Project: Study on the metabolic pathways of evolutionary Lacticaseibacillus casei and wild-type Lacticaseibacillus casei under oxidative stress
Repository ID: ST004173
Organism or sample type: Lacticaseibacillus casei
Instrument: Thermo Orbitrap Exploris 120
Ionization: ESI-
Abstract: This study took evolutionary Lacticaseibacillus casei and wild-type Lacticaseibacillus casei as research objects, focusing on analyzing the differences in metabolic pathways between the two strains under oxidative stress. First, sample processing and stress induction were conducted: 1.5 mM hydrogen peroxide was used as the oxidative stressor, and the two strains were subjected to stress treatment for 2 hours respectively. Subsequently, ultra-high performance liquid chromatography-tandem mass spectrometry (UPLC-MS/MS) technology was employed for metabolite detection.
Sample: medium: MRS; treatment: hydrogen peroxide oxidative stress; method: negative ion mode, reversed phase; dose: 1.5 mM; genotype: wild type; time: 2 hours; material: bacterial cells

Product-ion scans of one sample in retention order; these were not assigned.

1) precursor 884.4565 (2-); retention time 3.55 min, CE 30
strong (>30%): 899.4376 851.4631 875.4514 900.4387 833.4537 875.9506
medium (5-30%): 884.4584 852.4656 452.2505 834.4548 299.1739 380.1933 882.4165 606.3294

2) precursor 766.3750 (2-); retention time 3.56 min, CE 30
strong (>30%): 766.3763 186.0884
medium (5-30%): 1201.6211 1418.7354 1419.7261 693.8564 1202.6199 664.3213 257.1264 523.7495 600.3127 694.3588 714.3524 637.3092

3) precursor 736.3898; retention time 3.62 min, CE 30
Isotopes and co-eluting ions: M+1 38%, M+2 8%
strong (>30%): 616.3463 501.2831
medium (5-30%): 457.2954 574.3362 617.3494 483.2726 114.0560 308.1727
weak (<5%): 646.3572 324.1930 400.2717 531.2939 459.2726 209.1296

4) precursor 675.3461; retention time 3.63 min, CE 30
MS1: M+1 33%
strong (>30%): 128.0355 226.9405 515.3553 96.0093 266.1867 314.1855 185.0578 559.3405 226.9653
medium (5-30%): 253.0830 78.9592 237.1285 357.3213 472.3086

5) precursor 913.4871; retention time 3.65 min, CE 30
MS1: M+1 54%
strong (>30%): 128.0355 751.3489 895.4297 692.3585 648.3383 823.3769 559.2566 226.9427 303.1662 148.8396

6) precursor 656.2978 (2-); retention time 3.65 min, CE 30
strong (>30%): 1105.5435 1106.5470
medium (5-30%): 552.2681 633.2935 973.5002 633.7973 552.7706 161.0455 1267.5981 1087.5319 974.5031 221.0670 1268.5959 620.2155

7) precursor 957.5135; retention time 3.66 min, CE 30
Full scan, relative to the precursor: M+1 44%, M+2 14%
strong (>30%): 176.9359 939.4172 726.2962 927.4624 284.1635 128.0356 663.3339 588.0654

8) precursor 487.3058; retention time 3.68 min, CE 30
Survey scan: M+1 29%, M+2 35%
strong (>30%): 487.3083 451.3277
medium (5-30%): 128.0354 241.1203 180.1044 96.0092 127.0508 109.0173 71.8952 113.0354 210.0808 244.0629

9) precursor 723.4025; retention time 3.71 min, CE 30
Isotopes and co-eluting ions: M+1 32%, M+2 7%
strong (>30%): 705.3203 128.0347 693.3680
medium (5-30%): 693.5249 493.7903 451.8249 281.2593 203.0961 257.1172

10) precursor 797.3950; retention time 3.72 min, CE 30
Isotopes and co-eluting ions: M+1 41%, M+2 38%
strong (>30%): 226.9463 114.0562 635.3281 520.2684 128.0356 324.1598 495.0974 135.1745 117.9750

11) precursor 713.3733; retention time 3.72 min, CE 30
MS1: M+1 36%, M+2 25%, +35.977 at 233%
strong (>30%): 594.3337
medium (5-30%): 593.3292 535.2963 552.3211 551.3275 624.3442 128.0358 595.3373 576.3221 534.2913 521.3172 324.1935
weak (<5%): 325.1990 518.2680

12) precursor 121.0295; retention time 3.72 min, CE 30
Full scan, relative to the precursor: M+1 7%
strong (>30%): 121.0295
weak (<5%): 121.0527 121.0064

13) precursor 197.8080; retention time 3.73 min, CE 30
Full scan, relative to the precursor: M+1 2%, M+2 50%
strong (>30%): 197.8080 162.8392
medium (5-30%): 160.8423

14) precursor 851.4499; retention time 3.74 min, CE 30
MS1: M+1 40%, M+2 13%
strong (>30%): 226.9529 89.0245 805.3146 821.5098 318.2970 733.8575 304.9985
medium (5-30%): 135.8381

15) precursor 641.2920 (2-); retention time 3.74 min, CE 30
strong (>30%): 552.2679 973.5002 552.7700 974.5028
medium (5-30%): 1237.5854 1238.5867 221.0661
weak (<5%): 553.2770 623.2896 179.0563 521.2518 241.1187 597.3221 618.2897

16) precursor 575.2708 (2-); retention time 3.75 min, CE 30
strong (>30%): 943.4907 944.4915
medium (5-30%): 527.2256 1105.5405 552.2684 471.2400 811.4483 1106.5547 371.1355 552.7691 161.0456 557.2342 471.7423 925.4788

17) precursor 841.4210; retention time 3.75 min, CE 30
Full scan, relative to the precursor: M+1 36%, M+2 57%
strong (>30%): 226.9450 171.1610 822.6707 96.9627

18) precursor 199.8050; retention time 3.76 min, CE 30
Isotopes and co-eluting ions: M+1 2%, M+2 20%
strong (>30%): 199.8049 162.8391 164.8361
weak (<5%): 156.1031 125.8732

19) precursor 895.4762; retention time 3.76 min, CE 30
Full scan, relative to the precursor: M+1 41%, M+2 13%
strong (>30%): 895.4652 226.9435 593.3120 128.0353 462.9342

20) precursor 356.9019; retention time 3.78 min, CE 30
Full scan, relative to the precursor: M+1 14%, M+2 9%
strong (>30%): 164.8361 127.8702 130.0873
medium (5-30%): 129.8672 312.2649 225.1605 162.8388
weak (<5%): 313.2699 199.1822 269.1507 274.9389 129.1034

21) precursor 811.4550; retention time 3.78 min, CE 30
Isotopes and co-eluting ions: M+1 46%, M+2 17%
strong (>30%): 692.3986
medium (5-30%): 242.1143 438.2334 650.3896 693.4034 722.4099
weak (<5%): 128.0353 394.2465 331.1400 674.3896 224.1048 127.0517 198.1252 209.1298

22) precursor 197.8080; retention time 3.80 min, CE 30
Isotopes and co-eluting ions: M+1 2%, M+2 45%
strong (>30%): 197.8080 162.8392
medium (5-30%): 160.8422

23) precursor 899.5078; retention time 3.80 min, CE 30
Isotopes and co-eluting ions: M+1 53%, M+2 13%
strong (>30%): 249.1292 133.5170 123.6541

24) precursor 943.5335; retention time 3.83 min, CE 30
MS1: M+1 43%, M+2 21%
strong (>30%): 290.1837 204.1571

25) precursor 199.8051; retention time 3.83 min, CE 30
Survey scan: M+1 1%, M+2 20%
strong (>30%): 199.8050 162.8392 164.8362
weak (<5%): 156.1031 125.8734

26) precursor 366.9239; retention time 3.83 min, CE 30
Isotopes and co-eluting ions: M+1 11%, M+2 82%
strong (>30%): 160.8421 125.8733

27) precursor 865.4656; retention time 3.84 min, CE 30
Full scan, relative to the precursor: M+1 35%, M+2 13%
strong (>30%): 115.0696

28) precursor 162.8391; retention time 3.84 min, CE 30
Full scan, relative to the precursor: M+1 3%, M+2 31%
strong (>30%): 162.8391
weak (<5%): 91.0553 119.0504 118.9928 73.0295 59.0136 74.0329

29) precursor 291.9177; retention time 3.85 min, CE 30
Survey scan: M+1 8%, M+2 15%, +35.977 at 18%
strong (>30%): 127.8702
weak (<5%): 125.8732

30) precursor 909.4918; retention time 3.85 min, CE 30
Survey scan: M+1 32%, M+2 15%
strong (>30%): 226.9450 657.8115 175.1227
